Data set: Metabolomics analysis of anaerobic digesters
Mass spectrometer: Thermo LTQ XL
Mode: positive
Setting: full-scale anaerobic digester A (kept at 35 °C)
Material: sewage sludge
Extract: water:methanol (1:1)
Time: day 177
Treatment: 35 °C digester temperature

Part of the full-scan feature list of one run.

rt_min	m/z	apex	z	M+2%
10.60	508.989	2.6e4	-	-
10.60	775.090	2.5e4	-	-
10.60	341.028	2.3e4	-	-
10.60	392.094	1.9e4	-	-
10.62	611.081	8.9e4	-	-
10.62	285.065	5.8e4	-	-
10.62	105.007	5.4e4	-	-
10.62	122.964	2.7e4	-	-
10.62	106.971	2.3e4	-	-
10.63	268.988	7.1e4	-	-
10.63	268.984	4.8e4	-	-
10.63	173.787	1.5e4	-	-
10.65	186.987	7.1e4	-	-
10.65	693.086	4.0e4	-	-
10.65	146.093	2.2e4	-	-
10.65	93.809	2.0e4	-	-
10.66	61.310	2.8e4	-	-
10.66	507.328	2.3e4	-	-
10.68	186.977	3.6e4	-	-
10.68	261.082	2.9e4	-	-
10.69	104.987	9.7e4	-	-
10.69	105.023	8.9e4	-	-
10.69	269.006	7.2e4	-	-
10.69	269.017	3.2e4	-	-
10.70	269.005	1.1e5	-	-
10.70	66.149	2.6e4	-	-
10.72	104.970	1.9e4	-	-
10.73	187.002	7.3e4	-	-
10.73	64.018	4.0e4	-	-
10.73	543.980	2.0e4	-	-
10.75	679.015	1.2e5	-	-
10.75	330.061	2.6e4	-	-
10.75	406.073	2.1e4	-	-
10.75	105.242	1.4e4	-	-
10.76	761.018	5.0e4	-	-
10.76	187.009	3.0e4	-	-
10.76	90.976	2.4e4	-	-
10.78	268.992	1.3e5	-	-
10.78	187.003	6.6e4	-	-
10.78	351.008	5.1e4	-	-
10.79	106.996	5.6e4	-	-
10.79	187.008	3.8e4	-	-
10.79	680.019	2.8e4	-	-
10.79	308.088	2.1e4	-	-
10.79	105.011	1.8e4	-	-
10.81	186.987	6.1e4	-	-
10.81	268.984	4.6e4	-	-
10.81	186.983	4.4e4	-	-
10.81	268.976	4.2e4	-	-
10.81	254.983	2.9e4	-	-
10.81	269.126	2.5e4	-	-
10.81	392.095	1.5e4	-	-
10.82	186.992	2.9e5	-	-
10.82	597.010	2.5e5	1	-
10.82	186.999	1.6e5	-	-
10.82	187.032	3.9e4	-	-
10.82	64.022	2.9e4	-	-
10.84	516.010	1.1e5	-	-
10.84	166.016	5.7e4	-	-
10.84	308.103	2.9e4	-	-
10.84	104.743	1.9e4	-	-
10.86	658.091	2.3e4	-	-
10.88	226.988	7.0e4	-	-
10.88	187.006	4.2e4	-	-
10.88	374.962	3.6e4	-	-
10.88	186.975	3.5e4	-	-
10.88	269.015	2.8e4	-	-
10.88	595.198	2.3e4	-	-
10.88	75.086	1.0e4	-	-
10.89	186.991	2.1e5	-	-
10.89	187.005	4.9e4	-	-
10.89	140.001	1.9e4	-	-
10.91	164.920	1.1e5	-	-
10.91	162.950	5.7e4	-	-
10.92	142.938	1.9e5	-	-
10.92	326.957	4.5e4	-	-
10.92	325.072	4.2e4	-	-
10.92	492.933	4.0e4	-	-
10.92	198.185	2.1e4	-	-
10.92	194.724	1.9e4	-	-
10.94	246.923	1.4e5	-	-
10.94	328.926	9.5e4	-	-
10.94	165.109	3.1e4	-	-
10.94	408.960	3.0e4	-	-
10.94	432.980	1.9e4	-	-
10.94	105.015	1.6e4	-	-
10.94	538.969	1.4e4	-	-
10.97	292.959	4.5e4	-	-
10.97	263.084	1.3e4	-	-
10.98	268.993	9.7e4	-	-
10.98	186.958	3.4e4	-	-
10.98	490.962	2.6e4	-	-
10.98	269.019	2.2e4	-	-
10.99	186.991	1.6e5	-	-
10.99	244.954	1.2e5	-	-
10.99	82.026	1.1e5	-	-
10.99	287.116	8.1e4	-	-
10.99	371.079	1.8e4	-	-
11.01	269.011	2.9e4	-	-
11.01	508.989	2.2e4	-	-
